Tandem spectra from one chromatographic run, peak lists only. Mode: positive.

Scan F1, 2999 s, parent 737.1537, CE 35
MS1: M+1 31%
MZ	Rel. Int.
605.2016	100.0
271.1017	69.0
519.2361	12.8
606.2863	12.8
651.1924	5.8
561.2643	5.3
272.1848	5.0

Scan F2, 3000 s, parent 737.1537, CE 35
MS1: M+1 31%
MZ	Rel. Int.
605.2584	100.0
271.1319	69.4
519.1927	13.7
651.2856	5.2
561.2587	4.4
403.3149	3.3

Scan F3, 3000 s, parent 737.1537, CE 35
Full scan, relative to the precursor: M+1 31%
MZ	Rel. Int.
605.2488	100.0
271.1067	62.0
519.1890	11.7
606.2641	9.1
651.2100	5.1
561.2512	4.9
272.1316	4.1

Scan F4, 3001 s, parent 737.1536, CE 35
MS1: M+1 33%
MZ	Rel. Int.
605.2936	100.0
271.1264	68.3
519.2571	11.3
561.3055	5.1
651.2655	4.6

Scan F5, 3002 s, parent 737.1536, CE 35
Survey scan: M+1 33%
MZ	Rel. Int.
605.2259	100.0
271.0939	62.8
519.1859	12.0
606.2975	11.5
561.2505	5.1
651.2095	4.6
272.1074	4.0

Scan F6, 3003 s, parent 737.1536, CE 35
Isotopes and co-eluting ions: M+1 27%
MZ	Rel. Int.
605.2159	100.0
271.0907	64.9
519.2065	11.7
651.2148	4.9
561.3275	4.9

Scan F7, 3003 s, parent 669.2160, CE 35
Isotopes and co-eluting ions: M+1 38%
MZ	Rel. Int.
651.3452	100.0
650.4257	35.1
357.2183	19.9
539.3583	18.5
607.4963	16.5
410.8494	16.1
642.2696	15.8
621.3443	15.4
521.6279	14.7
513.3854	13.4
393.2652	12.0
432.0151	11.5
420.2944	11.5
660.9444	11.3
331.0120	10.9
315.1020	10.5
587.2695	10.5
507.3661	10.2
520.2823	10.0
618.6390	8.2
517.4334	8.2
584.7709	7.9

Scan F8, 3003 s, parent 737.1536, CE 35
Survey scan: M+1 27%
MZ	Rel. Int.
605.2238	100.0
271.1296	61.9
606.2325	12.7
519.1937	11.1
561.2192	4.6
651.1973	4.5
272.2012	3.9

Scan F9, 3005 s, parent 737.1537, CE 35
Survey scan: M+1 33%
MZ	Rel. Int.
605.2151	100.0
271.1116	64.3
519.1776	13.0
561.1205	5.1
651.2305	5.0

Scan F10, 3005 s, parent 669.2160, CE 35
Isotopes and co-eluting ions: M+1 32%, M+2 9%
MZ	Rel. Int.
651.5514	100.0
650.2527	62.9
607.2720	51.7
357.0195	42.5
583.6414	28.4
473.2554	18.0
339.3212	16.4
604.7187	16.0
594.9239	15.8
597.3806	15.7
538.8480	15.5
624.5340	14.9
435.2094	13.5
488.2128	13.1
231.2263	12.9
521.5989	12.9
625.6863	10.4
428.9929	10.1
557.1946	9.7
632.5797	9.4
609.4548	9.2
373.3960	8.7

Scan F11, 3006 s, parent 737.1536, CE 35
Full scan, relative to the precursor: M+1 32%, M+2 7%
MZ	Rel. Int.
605.2353	100.0
271.0911	64.5
519.1671	13.0
561.2785	4.7
651.2647	3.7

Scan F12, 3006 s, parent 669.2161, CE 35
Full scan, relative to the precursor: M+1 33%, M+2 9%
MZ	Rel. Int.
651.4183	100.0
650.4484	33.3
357.1563	18.8
607.4056	17.9
516.3181	15.5
642.4703	15.4
604.4337	12.9
625.5676	12.3
653.5241	12.0
501.2571	10.4
325.2123	10.4
615.2074	9.9
305.2774	9.7
323.3548	9.4
523.3657	9.2
511.3308	9.1
641.3519	8.9
391.2493	8.9
539.3176	8.8
660.4290	8.7
215.0195	8.5
321.3247	8.1

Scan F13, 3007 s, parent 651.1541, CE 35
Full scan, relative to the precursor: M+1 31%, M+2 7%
MZ	Rel. Int.
271.0905	100.0
519.1983	62.1
433.1743	5.7
565.2165	4.4

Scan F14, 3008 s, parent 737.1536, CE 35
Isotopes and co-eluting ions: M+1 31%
MZ	Rel. Int.
605.2532	100.0
271.1221	68.3
519.2725	13.5
651.2117	6.0
561.2715	5.9

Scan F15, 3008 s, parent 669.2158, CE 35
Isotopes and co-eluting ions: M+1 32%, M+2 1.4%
MZ	Rel. Int.
650.6241	100.0
651.4743	92.1
607.2231	54.1
633.3823	46.8
339.0820	43.2
357.1733	41.5
493.2097	32.7
519.4846	29.1
507.3196	22.9
616.1068	21.7
434.1050	20.4
630.7057	19.2
367.2408	17.1
618.7979	17.0
275.1661	16.4
520.6691	14.0
609.4324	14.0
624.4721	13.6
370.8138	13.1
465.5336	13.0
401.0418	12.8
434.9032	12.8

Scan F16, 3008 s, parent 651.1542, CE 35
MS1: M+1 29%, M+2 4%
MZ	Rel. Int.
271.1088	100.0
519.2018	58.5
433.2347	4.8
565.1379	4.4
475.2919	3.3

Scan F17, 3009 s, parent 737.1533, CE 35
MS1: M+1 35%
MZ	Rel. Int.
605.2330	100.0
271.0854	68.0
519.1725	13.2
651.2872	5.4
561.1924	5.3

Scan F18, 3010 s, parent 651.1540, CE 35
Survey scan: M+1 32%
MZ	Rel. Int.
271.0746	100.0
519.1954	60.5
565.2321	4.7
433.2979	4.3

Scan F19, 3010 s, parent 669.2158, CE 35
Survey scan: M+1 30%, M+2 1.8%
MZ	Rel. Int.
651.3138	100.0
607.4539	87.4
650.6359	47.0
635.5678	43.8
357.2128	43.4
359.2407	38.6
660.1071	37.7
626.5803	34.6
595.4299	34.6
538.2111	31.1
517.2264	26.1
339.2650	25.4
543.4315	22.2
263.2527	21.8
545.0222	21.1
496.3860	20.7
421.4075	20.2
424.9595	18.9
345.1394	18.7
597.4303	18.1
625.4641	18.0
478.0591	16.7

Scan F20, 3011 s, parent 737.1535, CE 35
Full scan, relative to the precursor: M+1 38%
MZ	Rel. Int.
605.2397	100.0
271.0862	71.3
519.1914	17.2
561.2289	6.3
651.2075	3.7
403.2786	3.1

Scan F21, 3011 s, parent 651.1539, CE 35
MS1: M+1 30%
MZ	Rel. Int.
271.1110	100.0
519.1920	60.2
433.1987	5.6
565.2022	5.4
475.3306	3.3

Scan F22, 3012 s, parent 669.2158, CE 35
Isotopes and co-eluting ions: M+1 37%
MZ	Rel. Int.
650.4155	100.0
651.2645	72.1
607.6562	53.9
357.1615	53.4
587.4160	42.5
623.9999	36.8
625.2775	35.7
539.2953	33.3
633.4551	31.6
602.7213	31.5
593.3476	29.7
235.2406	19.9
271.1421	19.2
305.0377	15.5
622.6448	15.3
483.5771	14.8
422.4332	14.7
371.8016	14.6
659.6542	13.2
521.2042	12.2
561.3719	11.8
443.1500	11.6

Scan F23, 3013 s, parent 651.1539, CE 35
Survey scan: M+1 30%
MZ	Rel. Int.
271.1193	100.0
519.2736	61.6
433.1729	5.6
565.1336	4.9
475.2942	3.5

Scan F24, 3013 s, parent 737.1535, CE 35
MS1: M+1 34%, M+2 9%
MZ	Rel. Int.
605.2313	100.0
271.1232	70.3
519.2117	17.5
561.1873	5.3
651.2690	5.3

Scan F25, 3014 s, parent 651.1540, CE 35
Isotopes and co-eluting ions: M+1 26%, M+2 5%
MZ	Rel. Int.
271.1046	100.0
519.1884	59.2
433.0948	5.6
565.1841	5.4
475.3358	3.1

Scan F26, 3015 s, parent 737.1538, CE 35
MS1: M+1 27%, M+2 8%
MZ	Rel. Int.
605.2693	100.0
271.0956	76.1
519.1829	18.4
651.1974	7.2
561.1313	5.2

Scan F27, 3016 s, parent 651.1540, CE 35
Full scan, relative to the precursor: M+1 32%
MZ	Rel. Int.
271.1110	100.0
519.2540	58.7
433.2175	6.1
565.1913	4.9
403.1661	3.2

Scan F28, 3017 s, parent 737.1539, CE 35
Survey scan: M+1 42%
MZ	Rel. Int.
605.2817	100.0
271.1254	80.2
519.1633	20.3
651.2524	6.0
561.2386	5.8

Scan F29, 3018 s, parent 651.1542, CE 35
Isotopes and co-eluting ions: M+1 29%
MZ	Rel. Int.
271.0757	100.0
519.1997	64.9
433.2434	6.1
565.2344	5.4

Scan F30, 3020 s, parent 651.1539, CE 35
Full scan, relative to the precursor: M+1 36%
MZ	Rel. Int.
271.0854	100.0
519.2022	61.4
433.2458	5.6
565.2065	4.4
403.2819	3.4

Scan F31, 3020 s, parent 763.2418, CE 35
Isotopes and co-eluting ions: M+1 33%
MZ	Rel. Int.
271.1246	100.0
433.1450	70.6
745.3791	18.2
701.2999	14.0
744.6996	10.2
583.2598	8.8
565.3787	7.3
601.3343	5.3
539.2822	3.3
367.2437	3.0

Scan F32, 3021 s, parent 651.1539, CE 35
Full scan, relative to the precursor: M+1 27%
MZ	Rel. Int.
271.1031	100.0
519.1817	66.3
433.1016	5.3
565.2136	4.5

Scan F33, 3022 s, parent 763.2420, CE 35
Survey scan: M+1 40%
MZ	Rel. Int.
271.1006	100.0
433.2202	76.9
745.1087	31.1
583.2552	13.0
701.1411	11.2
565.2610	8.8
601.0433	6.2
539.3312	5.3
313.1806	3.5

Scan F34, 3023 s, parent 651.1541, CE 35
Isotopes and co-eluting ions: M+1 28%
MZ	Rel. Int.
271.1041	100.0
519.2122	67.8
565.1953	5.6
433.1429	5.5
475.2807	3.7
403.3004	3.2

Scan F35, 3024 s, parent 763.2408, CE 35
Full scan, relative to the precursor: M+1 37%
MZ	Rel. Int.
271.1044	100.0
433.1968	73.7
745.3734	21.1
583.2451	17.5
701.0931	14.5
601.2869	8.4
565.5467	5.8
744.6420	5.3
539.4660	3.1
313.1252	3.1

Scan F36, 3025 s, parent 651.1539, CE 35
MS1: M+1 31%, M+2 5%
MZ	Rel. Int.
271.1346	100.0
519.2219	62.6
565.2446	5.9
433.2051	5.5

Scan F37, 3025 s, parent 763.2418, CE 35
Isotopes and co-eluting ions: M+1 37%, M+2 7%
MZ	Rel. Int.
271.1601	100.0
433.2321	73.8
745.2799	30.2
583.2708	12.3
701.3453	11.1
601.3516	10.1
565.2615	8.8
744.1391	6.2
539.2112	3.5
633.7274	3.1

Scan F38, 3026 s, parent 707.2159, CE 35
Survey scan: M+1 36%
MZ	Rel. Int.
271.0690	100.0
433.1311	52.7
272.0664	10.1
545.2697	7.7
434.2040	7.3

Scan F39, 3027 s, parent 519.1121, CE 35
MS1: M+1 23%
MZ	Rel. Int.
271.1187	100.0
433.2249	5.1

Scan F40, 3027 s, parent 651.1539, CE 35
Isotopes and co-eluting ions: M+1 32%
MZ	Rel. Int.
271.1251	100.0
519.2964	61.3
433.1203	5.7
565.2430	5.1
475.2528	3.0

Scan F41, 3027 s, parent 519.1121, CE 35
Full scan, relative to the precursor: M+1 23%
MZ	Rel. Int.
271.1060	100.0
272.1349	22.5
433.1664	4.8

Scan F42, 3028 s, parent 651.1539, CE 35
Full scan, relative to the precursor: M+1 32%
MZ	Rel. Int.
271.1298	100.0
519.1829	58.9
272.1022	11.8
520.1772	11.5
565.2066	6.0
433.1367	4.6

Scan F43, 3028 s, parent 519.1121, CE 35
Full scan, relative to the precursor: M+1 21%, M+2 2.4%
MZ	Rel. Int.
271.1132	100.0
433.2292	3.3

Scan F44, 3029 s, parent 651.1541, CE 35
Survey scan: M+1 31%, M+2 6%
MZ	Rel. Int.
271.0815	100.0
519.2662	62.2
433.1310	5.5
565.2957	4.6
475.3357	3.2

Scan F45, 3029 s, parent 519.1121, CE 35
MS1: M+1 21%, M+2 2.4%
MZ	Rel. Int.
271.1312	100.0
272.1202	21.7
433.1821	3.3

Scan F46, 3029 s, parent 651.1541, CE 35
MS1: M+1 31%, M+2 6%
MZ	Rel. Int.
271.1270	100.0
519.2225	62.5
520.1942	12.2
272.1147	11.0
433.1522	4.9
565.1696	4.7
475.2128	3.5

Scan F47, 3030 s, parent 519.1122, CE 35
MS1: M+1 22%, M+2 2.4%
MZ	Rel. Int.
271.0788	100.0

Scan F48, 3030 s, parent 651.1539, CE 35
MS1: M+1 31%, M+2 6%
MZ	Rel. Int.
271.1064	100.0
519.1901	62.6
433.2491	4.6
565.1630	4.4
475.1903	3.4

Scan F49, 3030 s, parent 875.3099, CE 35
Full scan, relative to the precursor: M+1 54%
MZ	Rel. Int.
565.3345	100.0
745.4296	66.9
744.7455	45.8
799.6069	16.4
385.3077	13.1
727.3931	12.9
857.4103	12.6
695.4838	12.5
856.3088	11.1
566.1837	10.7
726.4825	7.2
843.1321	5.6
755.2577	5.4
830.3876	5.0
669.2177	3.7
683.2757	3.7
798.2734	3.5
793.9799	3.4
623.3190	3.4
687.3859	3.1

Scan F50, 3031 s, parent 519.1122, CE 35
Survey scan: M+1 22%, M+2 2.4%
MZ	Rel. Int.
271.1175	100.0
272.1110	24.6

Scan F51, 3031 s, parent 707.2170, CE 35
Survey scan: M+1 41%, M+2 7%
MZ	Rel. Int.
271.1508	100.0
433.1504	42.5
545.4006	9.6
272.1859	4.2
434.2610	4.1

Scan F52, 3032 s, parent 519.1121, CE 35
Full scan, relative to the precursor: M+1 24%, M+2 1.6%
MZ	Rel. Int.
271.0966	100.0

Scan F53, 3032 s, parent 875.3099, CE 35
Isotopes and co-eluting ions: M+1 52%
MZ	Rel. Int.
565.4701	100.0
745.4620	93.9
744.4872	31.8
564.7390	28.3
856.4572	17.0
727.5524	16.5
857.4335	16.3
799.5193	15.1
385.3026	15.0
831.5448	10.0
695.3504	7.1
566.4930	7.1
599.5030	6.8
494.1937	5.0
658.5157	4.3
650.5372	4.1
780.4445	4.1
813.5150	3.7
413.3311	3.5
771.2686	3.4
743.2477	3.1

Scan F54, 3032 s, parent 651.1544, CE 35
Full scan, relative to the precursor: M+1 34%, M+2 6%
MZ	Rel. Int.
271.1265	100.0
519.2068	62.4
565.2172	5.7
433.1067	5.1
475.3121	3.5

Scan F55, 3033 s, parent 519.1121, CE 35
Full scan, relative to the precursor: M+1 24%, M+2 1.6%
MZ	Rel. Int.
271.1055	100.0
272.0881	26.6

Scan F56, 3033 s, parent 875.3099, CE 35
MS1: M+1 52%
MZ	Rel. Int.
745.3658	100.0
565.3530	87.2
746.4637	35.6
857.6431	21.6
566.4108	21.6
799.3730	12.6
385.3715	11.0
858.6370	10.3
728.2846	7.6
831.5400	7.1
727.4352	7.0
696.5605	7.0
695.4062	5.9
814.1848	5.5
832.4359	5.4
273.0211	4.4
830.3105	4.3
699.4740	4.0
778.2092	4.0
682.2503	3.5
583.5070	3.5
800.4625	3.4

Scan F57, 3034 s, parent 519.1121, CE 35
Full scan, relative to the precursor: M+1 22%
MZ	Rel. Int.
271.0930	100.0

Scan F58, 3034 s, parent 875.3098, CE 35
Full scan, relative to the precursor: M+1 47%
MZ	Rel. Int.
745.5130	100.0
565.4761	74.3
857.4556	23.8
385.2767	23.1
695.5487	16.8
744.3240	14.2
566.3919	12.3
564.8711	11.8
564.2374	10.2
727.5266	9.8
726.5861	8.4
831.4075	7.3
799.6995	6.0
548.0466	5.5
627.0931	5.2
747.7953	5.0
599.3013	5.0
701.3176	4.9
694.5359	4.5
839.3347	4.3
273.1802	4.2
601.5309	3.4

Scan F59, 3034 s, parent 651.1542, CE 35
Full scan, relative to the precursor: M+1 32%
MZ	Rel. Int.
271.0916	100.0
519.2306	61.4
433.3126	4.4
565.1900	4.0
475.2983	3.2

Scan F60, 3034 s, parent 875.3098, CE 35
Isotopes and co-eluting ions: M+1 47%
MZ	Rel. Int.
745.4015	100.0
565.3717	66.7
746.4512	42.7
566.3711	27.4
857.4807	25.9
858.5623	18.4
800.6550	9.1
832.5313	9.1
799.4669	9.0
385.2345	8.7
839.1743	7.9
727.1230	7.9
695.5065	7.7
831.6663	6.8
797.9444	6.1
519.5386	5.9
549.3514	5.8
684.5432	5.2
696.4719	5.2
557.4706	4.4
599.4648	4.4
728.1384	4.4

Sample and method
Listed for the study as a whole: Petroselinum crispum, blank sample
Mass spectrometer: LTQ-FT (Thermo Fisher Scientific)
Run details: tissue: root; cultivar: Paramount; organism: Petroselinum crispum; treatment: cultivation shelf grown, 15N labeled
Dataset: LC-MS analysis of parsley
